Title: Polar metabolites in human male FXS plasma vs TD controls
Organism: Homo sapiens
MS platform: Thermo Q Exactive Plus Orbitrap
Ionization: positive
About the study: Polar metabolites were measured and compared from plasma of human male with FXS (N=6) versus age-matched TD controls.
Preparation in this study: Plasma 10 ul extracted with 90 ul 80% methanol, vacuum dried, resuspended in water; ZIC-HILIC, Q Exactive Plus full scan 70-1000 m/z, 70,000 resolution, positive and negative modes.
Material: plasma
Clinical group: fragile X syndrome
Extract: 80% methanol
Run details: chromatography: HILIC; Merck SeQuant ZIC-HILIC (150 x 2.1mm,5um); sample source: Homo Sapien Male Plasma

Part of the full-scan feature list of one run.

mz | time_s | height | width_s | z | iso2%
98.060 | 402 | 2.7e5 | 13 | - | -
368.166 | 402 | 1.6e5 | 10 | - | -
230.150 | 402 | 1.5e5 | 9 | - | -
154.097 | 402 | 1.5e5 | 76 | - | -
189.160 | 402 | 1.4e5 | 44 | - | -
146.092 | 402 | 1.4e5 | 13 | - | -
280.186 | 402 | 1.3e5 | 24 | - | -
239.248 | 402 | 1.3e5 | 19 | - | -
209.092 | 402 | 9.9e4 | 69 | - | -
161.071 | 402 | 9.0e4 | 14 | - | -
184.144 | 402 | 8.4e4 | 73 | - | -
174.160 | 402 | 7.9e4 | 17 | - | -
202.155 | 402 | 7.4e4 | 23 | - | -
283.132 | 403 | 2.4e5 | 11 | - | -
198.079 | 403 | 2.0e5 | 13 | - | -
180.113 | 403 | 1.2e5 | 74 | - | -
236.072 | 403 | 1.2e5 | 24 | - | -
154.053 | 403 | 9.6e4 | 70 | - | -
315.205 | 403 | 9.4e4 | 19 | - | -
169.133 | 403 | 9.2e4 | 70 | - | -
384.143 | 403 | 8.9e4 | 10 | - | -
250.093 | 405 | 3.8e5 | 23 | - | -
302.159 | 405 | 2.6e5 | 14 | - | -
180.102 | 405 | 2.4e5 | 20 | - | -
158.117 | 405 | 1.3e5 | 70 | - | -
138.091 | 405 | 9.3e4 | 31 | - | -
188.139 | 405 | 7.8e4 | 23 | - | -
112.112 | 405 | 7.2e4 | 11 | - | -
445.164 | 405 | 6.9e4 | 20 | - | -
363.089 | 405 | 6.3e4 | 10 | - | -
175.108 | 405 | 5.9e4 | 10 | - | -
116.110 | 406 | 3.5e5 | 9 | - | -
208.144 | 406 | 2.8e5 | 87 | - | -
95.049 | 406 | 2.1e5 | 14 | - | -
211.105 | 406 | 1.8e5 | 14 | - | -
198.112 | 406 | 1.3e5 | 11 | - | -
142.086 | 406 | 1.2e5 | 31 | - | -
158.092 | 406 | 1.0e5 | 17 | - | -
212.212 | 406 | 8.2e4 | 54 | - | -
149.082 | 406 | 7.7e4 | 39 | - | -
315.017 | 406 | 6.7e4 | 19 | - | -
116.084 | 408 | 4.2e5 | 7 | - | -
226.045 | 408 | 3.8e5 | 13 | - | -
225.144 | 408 | 1.4e5 | 60 | - | -
313.018 | 408 | 1.3e5 | 19 | - | -
167.118 | 408 | 1.1e5 | 61 | - | -
133.133 | 408 | 8.6e4 | 16 | - | -
310.114 | 408 | 8.4e4 | 61 | - | -
177.066 | 408 | 7.5e4 | 14 | - | -
104.109 | 408 | 6.9e4 | 9 | - | -
137.082 | 408 | 6.4e4 | 19 | - | -
170.081 | 408 | 6.2e4 | 19 | - | -
172.133 | 409 | 3.4e5 | 16 | - | -
96.081 | 409 | 3.0e5 | 215 | - | -
121.065 | 409 | 1.9e5 | 16 | - | -
184.181 | 409 | 1.8e5 | 143 | - | -
171.075 | 409 | 1.5e5 | 13 | - | -
264.191 | 409 | 1.1e5 | 36 | - | -
129.139 | 409 | 8.5e4 | 17 | - | -
117.068 | 411 | 4.4e5 | 9 | - | -
116.090 | 411 | 9.6e4 | 11 | - | -
111.044 | 411 | 8.1e4 | 13 | - | -
288.155 | 411 | 6.5e4 | 11 | - | -
98.097 | 412 | 2.1e5 | 157 | - | -
218.102 | 412 | 1.9e5 | 285 | - | -
118.065 | 412 | 1.7e5 | 20 | - | -
152.070 | 412 | 1.6e5 | 24 | - | -
194.092 | 412 | 1.4e5 | 77 | - | -
127.106 | 412 | 1.2e5 | 29 | - | -
152.037 | 412 | 8.3e4 | 9 | - | -
252.191 | 412 | 7.4e4 | 36 | - | -
290.159 | 413 | 4.2e5 | 13 | - | -
206.116 | 413 | 1.4e5 | 10 | - | -
198.123 | 413 | 1.4e5 | 70 | - | -
166.134 | 413 | 1.2e5 | 70 | - | -
132.121 | 413 | 1.2e5 | 80 | - | -
203.102 | 413 | 8.3e4 | 11 | - | -
191.186 | 415 | 1.7e5 | 71 | - | -
143.118 | 415 | 1.0e5 | 10 | - | -
231.170 | 415 | 6.9e4 | 10 | - | -
137.107 | 415 | 6.7e4 | 26 | - | -
179.154 | 416 | 3.3e5 | 17 | - | -
160.060 | 416 | 1.9e5 | 10 | - | -
176.118 | 416 | 1.2e5 | 16 | - | -
193.097 | 416 | 1.1e5 | 10 | - | -
185.165 | 416 | 9.8e4 | 49 | - | -
184.108 | 416 | 9.6e4 | 16 | - | -
202.144 | 416 | 9.6e4 | 10 | - | -
210.112 | 416 | 7.3e4 | 11 | - | -
87.100 | 416 | 7.3e4 | 10 | - | -
133.076 | 416 | 6.9e4 | 7 | - | -
259.190 | 416 | 6.2e4 | 11 | - | -
157.133 | 418 | 2.2e5 | 134 | - | -
142.097 | 418 | 1.9e5 | 38 | - | -
175.144 | 418 | 1.8e5 | 9 | - | -
372.318 | 418 | 1.6e5 | 110 | - | -
82.014 | 418 | 1.0e5 | 11 | - | -
230.151 | 418 | 8.0e4 | 6 | - | -
161.092 | 418 | 8.0e4 | 9 | - | -
328.081 | 418 | 7.6e4 | 7 | - | -
139.018 | 419 | 5.0e5 | 110 | - | -
132.149 | 419 | 1.7e5 | 106 | - | -
132.065 | 419 | 1.5e5 | 31 | - | -
365.105 | 419 | 1.3e5 | 10 | - | -
287.055 | 419 | 9.8e4 | 9 | - | -
167.093 | 419 | 7.7e4 | 9 | - | -
97.992 | 421 | 4.2e5 | 21 | - | -
89.072 | 421 | 8.1e4 | 17 | - | -
89.108 | 422 | 2.2e5 | 28 | - | -
162.144 | 422 | 1.6e5 | 10 | - | -
118.134 | 422 | 1.6e5 | 30 | - | -
312.104 | 422 | 1.4e5 | 13 | - | -
293.059 | 422 | 1.1e5 | 11 | - | -
262.128 | 422 | 8.6e4 | 11 | - | -
87.044 | 423 | 1.2e5 | 21 | - | -
200.068 | 425 | 2.6e5 | 13 | - | -
161.165 | 425 | 2.2e5 | 58 | - | -
235.129 | 425 | 2.0e5 | 16 | - | -
85.029 | 426 | 2.6e5 | 14 | - | -
224.113 | 426 | 1.7e5 | 18 | - | -
206.102 | 426 | 1.7e5 | 17 | - | -
141.051 | 426 | 1.4e5 | 23 | - | -
140.070 | 426 | 1.1e5 | 51 | - | -
212.999 | 428 | 4.0e5 | 17 | - | -
279.191 | 428 | 1.9e5 | 9 | - | -
161.114 | 428 | 1.7e5 | 11 | - | -
289.035 | 428 | 1.7e5 | 7 | - | -
173.092 | 429 | 3.6e5 | 26 | - | -
164.067 | 429 | 2.7e5 | 90 | - | -
400.059 | 429 | 2.2e5 | 7 | - | -
323.217 | 429 | 2.0e5 | 10 | - | -
162.048 | 431 | 4.7e5 | 9 | - | -
169.036 | 431 | 3.3e5 | 13 | - | -
147.022 | 431 | 3.0e5 | 13 | - | -
174.127 | 431 | 1.5e5 | 73 | - | -
273.058 | 431 | 1.4e5 | 13 | - | -
200.184 | 431 | 1.3e5 | 9 | - | -
166.053 | 432 | 3.7e5 | 10 | - | -
416.037 | 432 | 1.4e5 | 7 | - | -
105.074 | 432 | 1.1e5 | 40 | - | -
126.091 | 432 | 7.5e4 | 40 | - | -
428.275 | 433 | 1.9e5 | 30 | - | -
112.076 | 433 | 1.2e5 | 24 | - | -
381.027 | 433 | 9.1e4 | 6 | - | -
124.112 | 433 | 7.0e4 | 7 | - | -
156.102 | 435 | 2.1e5 | 13 | - | -
178.107 | 435 | 2.0e5 | 11 | - | -
247.128 | 435 | 2.0e5 | 9 | - | -
112.051 | 435 | 1.2e5 | 47 | - | -
132.121 | 435 | 8.1e4 | 39 | - | -
203.139 | 438 | 2.0e5 | 29 | - | -
301.139 | 438 | 1.2e5 | 10 | - | -
103.087 | 438 | 7.3e4 | 10 | - | -
261.144 | 438 | 7.1e4 | 10 | - | -
284.196 | 439 | 2.0e5 | 20 | - | -
143.154 | 439 | 1.4e5 | 46 | - | -
87.056 | 439 | 6.7e4 | 17 | - | -
177.160 | 439 | 5.4e4 | 6 | - | -
248.233 | 439 | 5.1e4 | 9 | - | -
87.100 | 439 | 4.1e4 | 6 | - | -
194.085 | 441 | 4.5e5 | 34 | - | -
101.108 | 441 | 3.3e5 | 53 | - | -
141.138 | 441 | 2.6e5 | 112 | - | -
133.097 | 441 | 2.1e5 | 47 | - | -
127.050 | 441 | 1.7e5 | 17 | - | -
118.091 | 441 | 1.7e5 | 37 | - | -
196.060 | 441 | 1.3e5 | 9 | - | -
126.895 | 441 | 1.0e5 | 10 | - | -
155.154 | 441 | 1.0e5 | 33 | - | -
191.186 | 441 | 9.7e4 | 9 | - | -
146.165 | 441 | 8.5e4 | 11 | - | -
176.128 | 441 | 7.7e4 | 20 | - | -
137.107 | 441 | 6.6e4 | 11 | - | -
91.095 | 441 | 5.8e4 | 10 | - | -
239.248 | 441 | 5.3e4 | 10 | - | -
180.129 | 441 | 5.3e4 | 16 | - | -
171.117 | 441 | 4.7e4 | 16 | - | -
119.086 | 442 | 1.0e5 | 16 | - | -
220.133 | 442 | 7.3e4 | 27 | - | -
212.075 | 442 | 5.9e4 | 10 | - | -
115.050 | 442 | 5.6e4 | 23 | - | -
185.056 | 443 | 1.9e5 | 9 | - | -
118.082 | 443 | 1.3e5 | 9 | - | -
300.165 | 443 | 1.1e5 | 9 | - | -
203.052 | 443 | 9.1e4 | 6 | - | -
124.897 | 443 | 8.7e4 | 10 | - | -
333.168 | 443 | 7.7e4 | 13 | - | -
365.207 | 443 | 7.5e4 | 26 | - | -
168.077 | 445 | 3.8e5 | 11 | - | -
222.116 | 445 | 1.3e5 | 47 | - | -
230.102 | 445 | 5.2e4 | 16 | - | -
195.088 | 445 | 4.3e4 | 7 | - | -
138.055 | 446 | 9.6e4 | 54 | - | -
82.066 | 446 | 4.7e4 | 14 | - | -
262.128 | 448 | 4.4e5 | 11 | 1 | -
242.113 | 448 | 8.8e4 | 14 | - | -
198.097 | 448 | 7.7e4 | 13 | - | -
192.087 | 448 | 6.8e4 | 14 | - | -
122.077 | 448 | 6.8e4 | 29 | - | -
91.055 | 449 | 2.5e5 | 47 | - | -
118.082 | 449 | 1.3e5 | 37 | - | -
158.981 | 449 | 1.3e5 | 16 | - | -
183.077 | 449 | 5.3e4 | 19 | - | -
156.984 | 451 | 3.7e5 | 19 | - | -
713.066 | 451 | 2.7e5 | 9 | - | -
338.050 | 451 | 2.6e5 | 10 | - | -
711.069 | 451 | 2.2e5 | 9 | - | -
340.047 | 451 | 2.1e5 | 9 | - | -
446.053 | 451 | 2.1e5 | 9 | - | -
715.063 | 451 | 2.1e5 | 9 | - | -
444.056 | 451 | 1.7e5 | 7 | - | -
448.050 | 451 | 1.4e5 | 9 | - | -
501.053 | 451 | 1.4e5 | 9 | - | -
497.059 | 451 | 1.4e5 | 7 | - | -
717.060 | 451 | 1.3e5 | 7 | - | -
336.053 | 451 | 1.2e5 | 7 | - | -
285.047 | 451 | 1.2e5 | 7 | - | -
179.040 | 451 | 1.2e5 | 9 | - | -
177.043 | 451 | 1.2e5 | 9 | - | -
709.072 | 451 | 1.1e5 | 7 | - | -
391.053 | 451 | 9.6e4 | 6 | - | -
393.050 | 451 | 9.3e4 | 6 | - | -
342.044 | 451 | 8.9e4 | 7 | - | -
287.044 | 451 | 7.0e4 | 7 | - | -
283.050 | 451 | 6.8e4 | 6 | - | -
240.142 | 451 | 5.9e4 | 21 | - | -
186.076 | 451 | 5.5e4 | 20 | - | -
188.071 | 451 | 5.0e4 | 13 | - | -
239.106 | 452 | 3.3e5 | 17 | - | -
198.010 | 452 | 2.3e5 | 19 | - | -
499.056 | 452 | 1.8e5 | 9 | - | -
160.060 | 452 | 1.2e5 | 16 | - | -
204.086 | 452 | 1.2e5 | 37 | - | -
200.007 | 452 | 1.0e5 | 16 | - | -
210.076 | 452 | 9.1e4 | 21 | - | -
119.049 | 452 | 8.6e4 | 21 | - | -
442.059 | 452 | 7.8e4 | 6 | - | -
249.144 | 452 | 7.4e4 | 31 | - | -
157.061 | 452 | 5.3e4 | 17 | - | -
212.087 | 453 | 2.0e5 | 13 | - | -
213.094 | 453 | 2.0e5 | 19 | - | -
274.091 | 453 | 1.9e5 | 17 | - | -
151.061 | 453 | 1.1e5 | 20 | - | -
147.076 | 453 | 1.1e5 | 23 | - | -
164.092 | 453 | 1.1e5 | 50 | - | -
212.081 | 453 | 8.9e4 | 23 | - | -
82.945 | 453 | 5.8e4 | 16 | - | -
239.139 | 455 | 4.6e5 | 31 | - | -
188.103 | 455 | 4.2e5 | 14 | - | -
282.118 | 455 | 3.9e5 | 11 | - | -
137.046 | 455 | 3.0e5 | 21 | - | -
212.105 | 455 | 2.4e5 | 19 | - | -
234.097 | 455 | 2.2e5 | 11 | - | -
248.113 | 455 | 2.1e5 | 14 | - | -
169.097 | 455 | 1.9e5 | 70 | - | -
137.059 | 455 | 1.6e5 | 40 | - | -
141.066 | 455 | 1.6e5 | 61 | - | -
80.948 | 455 | 1.5e5 | 29 | - | -
167.081 | 455 | 1.5e5 | 46 | - | -
204.123 | 455 | 1.3e5 | 17 | - | -
270.109 | 455 | 1.2e5 | 19 | - | -
479.191 | 455 | 1.2e5 | 17 | - | -
171.076 | 455 | 9.3e4 | 23 | - | -
152.057 | 455 | 9.3e4 | 29 | - | -
140.126 | 455 | 8.9e4 | 36 | - | -
141.006 | 455 | 8.2e4 | 24 | - | -
313.175 | 455 | 8.1e4 | 30 | - | -
383.217 | 455 | 7.5e4 | 23 | - | -
210.112 | 455 | 7.0e4 | 26 | - | -
112.039 | 455 | 7.0e4 | 26 | - | -
161.096 | 455 | 6.9e4 | 21 | - | -
225.123 | 455 | 6.6e4 | 26 | - | -
159.157 | 455 | 6.6e4 | 16 | - | -
158.117 | 455 | 6.2e4 | 26 | - | -
177.066 | 455 | 5.6e4 | 11 | - | -
127.058 | 455 | 5.5e4 | 9 | - | -
154.050 | 455 | 5.2e4 | 6 | - | -
277.199 | 456 | 1.4e5 | 50 | - | -
310.114 | 456 | 1.3e5 | 34 | - | -
168.065 | 456 | 1.2e5 | 20 | - | -
320.181 | 456 | 1.0e5 | 11 | - | -
216.086 | 456 | 9.4e4 | 11 | - | -
259.050 | 456 | 8.4e4 | 31 | - | -
182.033 | 456 | 8.4e4 | 23 | - | -
131.082 | 456 | 8.0e4 | 34 | - | -
164.128 | 456 | 7.0e4 | 26 | - | -
142.050 | 456 | 6.8e4 | 33 | - | -
520.508 | 456 | 6.5e4 | 24 | - | -
119.060 | 456 | 5.9e4 | 26 | - | -
150.128 | 456 | 5.7e4 | 26 | - | -
117.066 | 456 | 5.2e4 | 16 | - | -
174.087 | 458 | 2.4e5 | 11 | - | -
159.076 | 458 | 1.6e5 | 27 | - | -
279.118 | 458 | 1.5e5 | 16 | - | -
118.090 | 458 | 1.3e5 | 29 | - | -
177.087 | 458 | 1.3e5 | 9 | - | -
316.190 | 458 | 1.3e5 | 16 | - | -
279.159 | 458 | 1.1e5 | 75 | - | -
215.139 | 458 | 8.3e4 | 16 | - | -
189.087 | 458 | 6.2e4 | 9 | - | -
233.113 | 458 | 5.4e4 | 17 | - | -
190.107 | 459 | 2.1e5 | 44 | - | -
247.140 | 459 | 1.7e5 | 13 | - | -
284.196 | 459 | 1.5e5 | 14 | - | -
428.275 | 459 | 1.3e5 | 16 | - | -
72.045 | 459 | 1.1e5 | 20 | - | -
148.116 | 459 | 5.8e4 | 10 | - | -
250.093 | 461 | 3.5e5 | 27 | - | -
176.118 | 461 | 3.1e5 | 23 | - | -
166.134 | 461 | 1.3e5 | 57 | - | -
118.083 | 461 | 1.0e5 | 14 | - | -
183.160 | 461 | 8.2e4 | 27 | - | -
175.086 | 461 | 6.5e4 | 27 | - | -
183.113 | 462 | 1.7e5 | 53 | - | -
296.020 | 462 | 1.3e5 | 9 | - | -
175.144 | 462 | 1.1e5 | 29 | - | -
200.058 | 462 | 8.6e4 | 7 | - | -
351.158 | 462 | 8.4e4 | 10 | - | -
154.086 | 462 | 8.0e4 | 39 | - | -
188.092 | 462 | 7.4e4 | 21 | - | -
143.118 | 462 | 7.1e4 | 26 | - | -
135.092 | 462 | 7.1e4 | 17 | - | -
217.118 | 463 | 4.2e5 | 14 | - | -
85.076 | 463 | 3.4e5 | 147 | - | -
227.064 | 463 | 2.4e5 | 13 | - | -
136.021 | 463 | 1.2e5 | 119 | - | -
130.097 | 463 | 8.8e4 | 16 | - | -
126.066 | 463 | 7.3e4 | 33 | - | -
332.095 | 463 | 6.9e4 | 7 | - | -
128.082 | 463 | 6.7e4 | 27 | - | -
248.160 | 463 | 6.1e4 | 7 | - | -
280.043 | 463 | 6.0e4 | 10 | - | -
124.079 | 465 | 3.0e5 | 13 | - | -
170.129 | 465 | 2.7e5 | 56 | - | -
126.074 | 465 | 1.2e5 | 49 | - | -
962.719 | 465 | 1.1e5 | 9 | - | -
168.149 | 465 | 8.3e4 | 29 | - | -
132.149 | 466 | 2.1e5 | 41 | - | -
232.040 | 466 | 1.6e5 | 26 | - | -
159.149 | 466 | 1.5e5 | 33 | - | -
182.129 | 466 | 1.5e5 | 38 | - | -
168.113 | 466 | 1.3e5 | 56 | - | -
197.128 | 466 | 1.1e5 | 23 | - | -
77.071 | 466 | 1.0e5 | 11 | - | -
255.097 | 466 | 9.5e4 | 9 | - | -
206.129 | 466 | 8.3e4 | 17 | - | -
173.128 | 466 | 7.8e4 | 20 | - | -
234.054 | 468 | 2.1e5 | 13 | - | -
231.145 | 468 | 1.9e5 | 13 | - | -
198.043 | 468 | 1.3e5 | 9 | - | -
367.164 | 468 | 1.1e5 | 11 | - | -
266.171 | 468 | 1.1e5 | 13 | - | -
185.128 | 468 | 1.1e5 | 14 | - | -
124.041 | 468 | 9.2e4 | 21 | - | -
192.138 | 468 | 7.6e4 | 37 | - | -
111.069 | 469 | 3.8e5 | 13 | - | -
89.108 | 469 | 2.7e5 | 40 | - | -
139.050 | 469 | 2.2e5 | 37 | - | -
119.118 | 469 | 1.6e5 | 46 | - | -
962.829 | 469 | 1.6e5 | 16 | - | -
202.107 | 469 | 1.2e5 | 23 | - | -
179.118 | 469 | 1.1e5 | 19 | - | -
199.056 | 469 | 1.0e5 | 13 | - | -
231.181 | 469 | 9.5e4 | 11 | - | -
228.134 | 469 | 9.0e4 | 27 | - | -
81.045 | 471 | 4.4e5 | 23 | - | -
158.129 | 471 | 3.9e5 | 41 | - | -
198.087 | 471 | 3.2e5 | 10 | - | -
142.097 | 471 | 2.5e5 | 44 | - | -
166.086 | 471 | 2.5e5 | 13 | - | -
194.033 | 471 | 2.3e5 | 9 | - | -
200.040 | 471 | 1.9e5 | 11 | - | -
153.102 | 471 | 1.9e5 | 73 | - | -
185.092 | 471 | 1.5e5 | 40 | - | -
103.123 | 471 | 1.2e5 | 21 | - | -
131.162 | 471 | 1.1e5 | 49 | - | -
197.092 | 471 | 8.9e4 | 33 | - | -
188.139 | 471 | 7.4e4 | 17 | - | -
231.134 | 472 | 4.9e5 | 40 | - | -
148.087 | 472 | 4.0e5 | 13 | - | -
263.123 | 472 | 3.2e5 | 21 | - | -
144.066 | 472 | 3.0e5 | 57 | - | -
154.097 | 472 | 2.9e5 | 21 | - | -
184.079 | 472 | 2.7e5 | 9 | - | -
182.092 | 472 | 2.6e5 | 24 | - | -
161.093 | 472 | 2.3e5 | 11 | - | -
252.048 | 472 | 2.1e5 | 34 | - | -
299.002 | 472 | 1.9e5 | 18 | - | -
138.066 | 472 | 1.8e5 | 16 | - | -
156.057 | 472 | 1.8e5 | 13 | - | -
189.113 | 472 | 1.7e5 | 30 | - | -
251.054 | 472 | 1.7e5 | 38 | - | -
180.138 | 472 | 1.6e5 | 58 | - | -
76.076 | 472 | 1.6e5 | 67 | - | -
192.077 | 472 | 1.4e5 | 13 | - | -
256.129 | 472 | 1.4e5 | 9 | - | -
152.082 | 472 | 1.4e5 | 20 | - | -
124.041 | 472 | 1.4e5 | 6 | - | -
125.082 | 472 | 1.2e5 | 77 | - | -
150.103 | 472 | 1.2e5 | 14 | - | -
